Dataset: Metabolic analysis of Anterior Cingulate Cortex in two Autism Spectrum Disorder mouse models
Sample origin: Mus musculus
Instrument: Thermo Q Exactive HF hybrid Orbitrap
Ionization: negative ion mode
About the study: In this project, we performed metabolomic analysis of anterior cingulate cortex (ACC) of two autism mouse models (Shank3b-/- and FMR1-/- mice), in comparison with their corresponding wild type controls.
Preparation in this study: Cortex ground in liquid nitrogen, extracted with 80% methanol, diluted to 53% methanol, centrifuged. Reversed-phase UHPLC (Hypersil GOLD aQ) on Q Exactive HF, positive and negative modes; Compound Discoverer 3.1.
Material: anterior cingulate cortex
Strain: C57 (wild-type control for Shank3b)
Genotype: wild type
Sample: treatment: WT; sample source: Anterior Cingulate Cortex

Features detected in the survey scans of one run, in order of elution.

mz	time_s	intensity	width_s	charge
164.896	22	1.1e5	1	-
162.894	27	1.2e6	1	-
160.893	27	8.0e5	1	-
159.894	27	7.6e5	1	-
156.895	27	7.0e5	1	-
115.921	27	5.8e5	1	-
164.896	27	4.6e5	1	-
161.895	27	4.3e5	1	-
158.894	27	4.2e5	1	-
117.929	27	2.0e5	1	-
100.926	27	1.1e5	1	-
162.894	29	1.0e6	1	-
159.894	29	6.0e5	1	-
156.895	29	5.7e5	1	-
141.018	29	4.2e5	1	-
117.929	29	3.0e5	1	-
132.924	29	2.4e5	1	-
114.935	29	1.1e5	2	-
202.904	31	1.1e6	2	-
201.905	31	1.0e6	2	-
198.906	31	9.4e5	2	-
206.907	31	6.4e5	2	-
203.906	31	5.8e5	2	-
178.889	31	1.2e5	2	-
117.929	31	1.2e6	2	-
118.925	31	9.0e5	3	-
203.947	31	6.2e5	2	-
200.904	31	6.0e5	2	-
174.935	31	4.7e5	2	-
131.014	31	4.6e5	2	-
114.935	31	4.4e5	2	-
141.929	31	3.6e5	2	-
118.927	31	2.7e5	2	-
176.910	31	2.6e5	2	-
179.015	31	1.8e5	2	-
170.911	31	1.7e5	2	-
173.910	31	1.6e5	3	-
116.906	31	1.6e5	6	-
174.909	31	1.6e5	2	-
143.926	31	1.4e5	3	-
174.955	32	1.1e6	8	1
220.961	32	9.6e5	8	-
207.953	32	4.5e5	3	-
341.894	32	3.5e5	1	-
342.892	32	3.2e5	2	-
176.971	32	3.0e5	9	-
344.898	32	2.7e5	3	-
148.940	32	2.1e5	3	-
209.948	32	2.0e5	2	-
163.953	32	2.0e5	3	-
303.962	32	1.6e5	4	-
207.943	32	1.4e5	3	-
341.905	32	1.2e5	2	-
437.913	32	1.2e5	2	-
106.929	32	1.2e5	3	-
178.966	32	1.2e5	6	-
150.935	32	1.0e5	3	-
302.964	32	1.0e5	2	-
130.945	33	1.2e6	2	-
396.923	33	1.1e6	2	-
589.895	33	1.1e6	2	1
661.830	33	1.1e6	2	-
116.921	33	1.1e6	2	-
451.929	33	1.0e6	3	-
569.866	33	1.0e6	2	1
568.868	33	1.0e6	2	-
100.934	33	9.8e5	2	-
357.905	33	9.5e5	3	1
354.912	33	9.1e5	2	-
193.963	33	8.5e5	2	-
240.969	33	7.8e5	4	-
544.890	33	7.7e5	2	-
531.871	33	7.3e5	2	-
342.902	33	7.2e5	3	-
132.924	33	6.8e5	2	-
503.878	33	6.7e5	3	1
190.986	33	6.4e5	4	-
400.914	33	6.2e5	2	1
343.900	33	5.7e5	3	-
207.979	33	5.7e5	2	-
353.911	33	5.3e5	2	-
530.872	33	5.3e5	2	-
586.901	33	5.1e5	2	-
532.870	33	5.1e5	2	-
649.811	33	5.0e5	2	-
328.913	33	4.9e5	2	-
567.870	33	4.9e5	2	-
650.808	33	4.7e5	2	1
453.925	33	4.7e5	2	1
529.874	33	4.6e5	2	-
573.883	33	4.6e5	2	-
175.963	33	4.4e5	3	-
113.927	33	4.3e5	2	-
648.813	33	4.3e5	2	-
533.868	33	4.2e5	2	1
222.956	33	4.0e5	4	-
327.915	33	4.0e5	3	-
574.881	33	4.0e5	2	-
472.849	33	3.9e5	3	-
473.847	33	3.9e5	2	-
575.879	33	3.8e5	2	-
176.961	33	3.8e5	3	-
375.918	33	3.8e5	3	-
106.919	33	3.7e5	3	-
318.974	33	3.5e5	3	-
560.902	33	3.3e5	2	-
797.778	33	3.3e5	2	1
100.926	33	3.2e5	3	-
494.938	33	3.2e5	2	-
493.940	33	3.1e5	3	-
218.959	33	3.0e5	4	-
373.898	33	2.9e5	3	-
450.932	33	2.9e5	3	-
484.868	33	2.7e5	2	-
117.920	33	2.7e5	2	-
491.858	33	2.6e5	2	-
192.966	33	2.6e5	2	-
621.815	33	2.6e5	2	-
192.982	33	2.6e5	4	-
312.918	33	2.4e5	3	-
470.883	33	2.4e5	3	-
745.828	33	2.3e5	2	-
647.813	33	2.3e5	2	-
474.845	33	2.3e5	2	-
492.942	33	2.2e5	3	-
270.943	33	2.2e5	4	-
329.911	33	2.1e5	2	-
471.851	33	2.1e5	3	-
495.936	33	2.0e5	2	-
341.930	33	2.0e5	2	-
107.927	33	1.9e5	3	-
210.922	33	1.9e5	3	-
744.832	33	1.8e5	2	-
459.843	33	1.8e5	3	-
507.870	33	1.7e5	2	-
465.945	33	1.7e5	2	-
238.949	33	1.5e5	2	-
311.921	33	1.5e5	3	-
376.916	33	1.5e5	3	-
352.913	33	1.5e5	2	-
469.885	33	1.3e5	3	-
460.840	33	1.3e5	3	-
326.917	33	1.2e5	3	-
131.973	33	1.2e5	3	-
636.799	33	1.2e5	3	-
232.976	33	1.1e5	6	-
151.899	33	1.1e5	3	-
438.911	33	1.1e5	2	-
278.021	33	1.1e5	5	-
554.852	33	1.1e5	2	-
461.838	33	1.0e5	2	-
635.798	33	1.0e5	3	-
165.888	33	1.0e5	2	-
449.899	33	9.7e5	4	1
233.868	33	7.7e5	4	-
388.880	33	7.7e5	4	-
387.882	33	6.9e5	4	-
564.843	33	6.9e5	3	-
446.906	33	5.7e5	4	-
346.879	33	5.3e5	3	-
565.840	33	4.9e5	4	-
211.929	33	4.8e5	4	-
409.830	33	4.5e5	3	-
563.844	33	4.3e5	4	-
217.004	33	3.6e5	35	-
232.870	33	3.5e5	4	-
566.839	33	3.4e5	3	-
406.891	33	3.3e5	4	-
389.877	33	2.7e5	4	1
386.884	33	2.6e5	3	-
433.887	33	2.6e5	4	-
167.930	33	2.4e5	9	-
405.893	33	2.4e5	4	-
434.886	33	2.4e5	5	-
432.888	33	2.1e5	4	-
129.093	33	2.1e5	36	-
372.899	33	2.1e5	3	-
169.909	33	2.0e5	7	-
213.927	33	1.9e5	3	-
353.944	33	1.8e5	4	-
502.879	33	1.8e5	3	-
408.833	33	1.7e5	3	-
272.940	33	1.6e5	4	-
245.984	33	1.5e5	9	-
260.000	33	1.5e5	3	-
184.896	33	1.4e5	14	-
217.961	33	1.4e5	6	-
276.834	33	1.4e5	8	-
210.932	33	1.4e5	7	-
404.895	33	1.2e5	3	-
393.964	33	1.2e5	3	-
237.951	33	1.1e5	3	-
453.794	33	1.1e5	4	-
229.931	34	3.3e5	31	-
279.832	34	1.3e5	9	-
213.909	34	1.2e5	6	-
235.905	35	3.8e5	6	-
234.908	35	2.1e5	8	-
235.996	38	1.1e5	6	-
146.025	38	9.6e5	20	-
112.052	38	5.9e5	28	1
102.065	38	1.2e5	22	-
236.036	38	2.3e5	4	-
115.077	40	2.8e5	39	-
204.031	43	6.3e5	37	-
143.108	44	1.9e5	36	-
235.912	45	1.9e5	4	-
234.915	45	1.2e5	4	-
171.021	47	2.3e5	35	1
171.140	47	1.4e5	37	-
235.909	47	2.6e5	4	-
235.045	47	1.2e5	3	-
236.036	49	2.0e5	5	-
235.038	49	1.2e5	4	-
235.912	51	1.6e5	2	-
236.039	51	2.7e5	2	-
235.041	51	1.6e5	2	-
235.905	54	1.7e5	2	-
201.026	56	5.3e5	32	-
235.909	56	2.7e5	6	-
234.912	56	1.6e5	6	-
236.036	56	1.5e5	3	-
235.044	58	1.5e5	9	-
236.043	58	2.2e5	4	-
124.041	58	2.0e5	32	1
235.041	59	1.6e5	8	-
282.253	59	1.2e5	31	-
285.889	60	1.4e5	33	-
235.905	60	2.3e5	4	-
234.908	60	1.4e5	5	-
302.053	62	6.4e5	6	1
235.912	62	1.9e5	7	-
376.980	62	1.6e5	4	-
234.915	62	1.2e5	5	-
320.063	62	9.3e5	6	1
287.995	62	2.3e5	35	-
240.052	62	2.0e5	6	-
223.083	63	1.3e5	32	-
110.025	63	1.0e5	6	-
117.929	63	9.4e5	14	1
114.934	63	3.8e5	11	-
239.913	63	1.8e5	3	-
111.020	63	1.7e5	34	-
240.909	63	1.7e5	3	-
237.872	63	1.2e5	4	-
238.913	64	8.6e5	4	-
216.854	64	6.9e5	4	-
404.132	64	3.9e5	4	1
316.891	64	2.9e5	3	1
195.906	64	2.6e5	4	-
118.927	64	2.3e5	13	-
512.846	64	2.1e5	4	1
454.931	64	2.0e5	4	-
511.849	64	1.9e5	4	-
419.025	64	1.9e5	4	-
237.917	64	1.8e5	3	-
240.871	64	1.8e5	4	-
390.116	64	1.8e5	4	-
424.920	64	1.8e5	4	-
183.996	64	1.2e5	4	-
238.871	64	1.1e5	4	-
390.982	64	1.0e5	3	-
234.873	64	1.0e5	3	-
422.088	64	1.0e5	3	-
111.009	64	1.1e6	2	1
360.002	64	1.0e6	4	1
360.972	64	9.2e5	4	1
396.904	64	6.2e5	4	1
455.929	64	4.9e5	4	-
279.234	64	4.1e5	697	1
425.918	64	3.9e5	4	-
497.067	64	3.5e5	4	1
325.066	64	3.3e5	4	1
289.068	64	2.7e5	3	-
271.058	64	2.3e5	4	-
438.915	64	1.9e5	4	-
217.854	64	1.7e5	4	-
226.036	64	1.6e5	3	-
376.101	64	1.3e5	5	-
323.886	64	1.1e5	3	-
308.979	65	8.3e5	5	-
362.881	65	7.3e5	4	-
365.874	65	6.0e5	4	1
211.002	65	5.8e5	8	-
380.016	65	4.7e5	4	-
328.943	65	4.3e5	4	-
631.058	65	3.6e5	4	-
551.031	65	3.3e5	3	-
353.006	65	3.1e5	4	-
552.030	65	2.8e5	3	-
320.979	65	2.8e5	5	-
329.941	65	2.6e5	4	-
553.027	65	2.2e5	3	-
330.939	65	2.1e5	3	-
289.948	65	2.0e5	3	-
250.933	65	1.7e5	4	-
292.945	65	1.6e5	3	-
424.898	65	1.5e5	4	-
106.929	65	1.5e5	4	-
159.958	65	1.4e5	3	-
156.945	65	1.4e5	5	-
678.987	65	1.4e5	4	-
735.905	65	1.3e5	3	-
293.943	65	1.3e5	3	-
700.000	65	1.2e5	3	-
225.008	65	1.1e5	3	-
734.906	65	1.1e5	3	-
283.915	65	1.1e5	3	-
132.945	65	1.0e5	3	-
184.955	66	6.3e5	4	-
247.937	66	6.3e5	4	-
202.950	66	6.2e5	4	-
525.020	66	6.1e5	5	-
217.017	66	5.9e5	3	-
290.946	66	5.4e5	4	-
332.007	66	4.7e5	4	-
586.937	66	4.5e5	4	-
236.988	66	4.5e5	4	-
587.935	66	3.4e5	3	1
273.002	66	2.7e5	4	-
495.885	66	2.5e5	3	-
301.925	66	2.5e5	4	-
496.883	66	2.4e5	3	-
204.946	66	2.4e5	3	-
196.977	66	2.3e5	5	-
116.950	66	2.0e5	3	-
579.028	66	1.9e5	4	-
645.074	66	1.9e5	4	-
234.940	66	1.7e5	4	-
656.658	66	1.6e5	3	-
107.927	66	1.6e5	4	-
106.919	66	1.5e5	4	-
567.067	66	1.4e5	3	-
358.055	66	1.1e5	4	-
266.901	67	1.1e6	4	-
261.073	67	1.1e6	5	-
196.886	67	9.1e5	4	-
284.912	67	7.5e5	4	-
248.956	67	6.1e5	4	-
380.962	67	5.3e5	4	-
247.058	67	4.8e5	4	-
257.079	67	4.1e5	4	-
436.958	67	4.0e5	3	-
331.009	67	3.4e5	4	-
318.975	67	3.3e5	4	-
229.047	67	2.8e5	5	-
169.909	67	2.1e5	4	-
318.095	67	1.9e5	4	-
243.063	67	1.8e5	4	-
210.029	68	9.2e5	4	-
152.987	68	8.7e5	4	-
405.010	68	7.7e5	3	-
272.009	68	7.3e5	4	-
389.954	68	6.8e5	4	-
363.983	68	6.0e5	5	-
210.992	68	4.1e5	4	-
306.941	68	4.1e5	3	-
506.970	68	3.7e5	4	-
311.003	68	3.7e5	5	-
336.017	68	3.7e5	5	-
328.918	68	3.0e5	4	-
304.062	68	2.1e5	5	-
328.937	68	1.2e6	3	-
426.913	68	1.2e6	2	-
213.909	68	1.1e6	5	-
407.028	68	9.7e5	3	-
344.917	68	9.6e5	3	-
212.911	68	5.1e5	5	-
179.885	68	4.9e5	3	-
207.015	68	4.9e5	3	-
330.045	68	4.2e5	3	-
272.001	68	3.6e5	4	-
182.997	68	2.3e5	4	-
389.078	68	1.8e5	4	-
285.928	69	1.2e6	4	-
112.041	69	8.5e5	5	-
241.060	69	7.9e5	3	-
175.038	69	7.5e5	5	-
199.002	69	6.9e5	4	-
197.896	69	6.2e5	3	-
247.972	69	4.7e5	4	-
456.054	69	4.4e5	4	-
368.024	69	3.8e5	6	-
297.071	69	2.6e5	6	-
348.972	70	1.1e6	3	-
273.039	70	1.0e6	4	-
336.002	70	9.4e5	3	-
455.926	70	9.3e5	2	-
364.945	70	7.8e5	2	-
335.004	70	7.0e5	3	-
140.977	70	7.0e5	3	-
337.043	70	5.9e5	3	-
258.039	70	5.9e5	4	-
171.007	70	5.7e5	3	-
241.013	70	5.5e5	5	-
617.109	70	5.2e5	3	-
368.060	70	4.8e5	4	-
262.985	70	3.9e5	5	-
498.940	70	3.9e5	3	-
275.126	70	3.6e5	3	-
